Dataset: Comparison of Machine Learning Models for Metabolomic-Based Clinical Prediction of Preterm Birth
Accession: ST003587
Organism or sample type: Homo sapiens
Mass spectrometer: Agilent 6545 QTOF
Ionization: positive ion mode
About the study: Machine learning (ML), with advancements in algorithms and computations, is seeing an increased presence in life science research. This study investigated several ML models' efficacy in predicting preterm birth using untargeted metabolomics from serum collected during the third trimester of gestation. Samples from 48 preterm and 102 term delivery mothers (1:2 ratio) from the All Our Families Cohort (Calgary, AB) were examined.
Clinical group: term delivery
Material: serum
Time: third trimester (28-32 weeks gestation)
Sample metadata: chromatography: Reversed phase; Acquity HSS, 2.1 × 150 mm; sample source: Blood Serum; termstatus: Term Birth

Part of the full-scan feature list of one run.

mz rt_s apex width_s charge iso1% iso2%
255.193 582 3.5e3 5 1 13 -
279.647 583 2.3e4 5 2 24 -
539.313 583 4.6e3 4 2 50 -
520.340 583 2.7e5 4 1 25 3
542.322 583 2.6e5 4 1 25 -
104.107 584 5.7e3 5 1 7 -
544.338 585 3.4e4 4 1 19 2
566.321 585 2.5e4 3 1 20 -
241.178 587 4.3e4 3 1 8 1
533.365 588 4.2e3 8 - - -
496.339 594 2.5e4 5 1 16 2
518.321 594 6.8e3 5 1 22 -
267.647 594 4.3e3 4 2 23 -
310.157 597 5.5e4 3 1 12 22
723.485 598 4.0e3 10 1 28 -
185.588 598 4.2e3 5 2 26 -
291.196 598 2.4e5 4 1 16 1
276.159 598 8.4e4 4 1 10 1
331.187 598 6.4e3 5 1 17 -
328.179 598 3.5e3 3 2 36 -
347.183 599 1.0e5 3 1 12 1
325.200 599 1.3e4 4 1 15 -
215.106 599 3.9e3 5 - - -
249.184 599 3.6e3 5 - - -
393.157 599 3.6e3 4 1 20 -
490.310 601 3.9e3 12 - - -
454.292 602 1.0e4 4 1 16 -
679.459 604 4.0e3 10 1 29 -
468.297 605 3.8e3 13 1 14 -
496.340 607 2.5e5 5 1 22 2
267.647 607 2.1e4 6 2 22 -
104.107 607 5.0e3 5 - - -
518.322 607 2.1e5 4 1 22 2
515.312 607 4.2e3 4 2 49 -
546.354 609 4.4e3 4 1 23 -
568.336 609 3.4e3 4 1 27 -
289.154 609 2.6e4 3 1 8 1
267.172 610 5.0e3 4 1 12 -
635.433 612 3.5e3 10 1 29 -
446.284 613 3.9e3 11 2 42 -
424.271 618 3.4e3 12 1 15 -
90.507 619 6.9e3 240 - - -
347.266 621 3.8e3 3 1 16 -
235.170 621 3.0e4 3 1 10 -
178.088 621 3.4e3 4 2 19 -
309.206 622 1.5e4 3 1 13 2
331.187 623 5.6e3 4 1 18 -
194.593 623 3.7e3 4 2 22 -
553.334 624 2.3e4 3 1 20 3
269.208 626 2.1e4 4 1 12 1
263.198 626 3.6e3 5 1 13 -
313.234 626 1.3e4 4 1 14 -
544.336 627 7.5e3 5 - - -
280.654 627 3.9e3 6 2 31 -
522.355 627 2.7e4 5 1 19 3
357.260 627 5.2e3 3 1 16 -
393.260 629 4.0e3 6 1 14 -
299.162 630 7.9e3 3 1 12 -
481.276 630 6.9e3 3 1 21 4
322.237 630 4.0e3 3 1 17 -
497.318 632 3.3e3 12 2 50 -
365.135 637 7.4e3 7 1 16 -
178.581 639 4.5e3 4 2 24 -
421.231 639 3.9e3 3 1 16 -
277.179 640 1.5e4 3 1 12 -
262.144 640 3.6e3 4 1 19 -
281.172 649 1.2e4 4 1 12 -
409.198 651 3.4e3 3 1 24 -
379.187 653 1.0e4 3 1 16 3
291.229 654 1.6e4 4 1 13 -
301.141 657 1.5e5 5 1 11 -
324.216 657 4.0e3 5 1 18 -
279.159 657 6.6e3 5 1 17 -
579.292 657 6.6e3 4 1 27 6
149.024 658 8.6e3 5 1 7 -
331.187 661 1.1e4 3 1 13 -
379.187 662 9.8e3 5 1 18 -
349.177 663 1.3e4 4 1 16 -
352.245 672 3.4e3 4 1 17 -
366.207 674 1.2e4 3 1 14 4
368.424 696 5.0e3 21 1 22 -
425.214 699 3.8e3 3 1 18 -
297.240 706 3.5e3 4 1 16 -
309.203 707 1.9e4 3 1 11 -
437.287 722 1.6e4 2 1 17 2
367.188 722 5.4e3 4 1 17 35
146.980 729 4.3e3 59 - - -
118.122 731 3.8e3 54 - - -
144.982 732 9.8e3 58 1 5 -
494.565 734 3.8e3 7 1 31 -
361.166 741 8.1e3 4 1 15 26
184.986 746 4.0e3 13 - - -
682.363 747 1.4e4 3 1 24 5
659.287 748 1.2e4 3 1 27 -
337.167 748 9.5e3 6 1 13 32
522.596 752 1.0e4 8 1 29 5
408.307 768 3.8e3 3 1 23 -
550.628 772 1.4e4 10 1 29 -
408.307 777 4.6e3 4 1 18 -
561.411 778 3.6e3 3 1 27 -
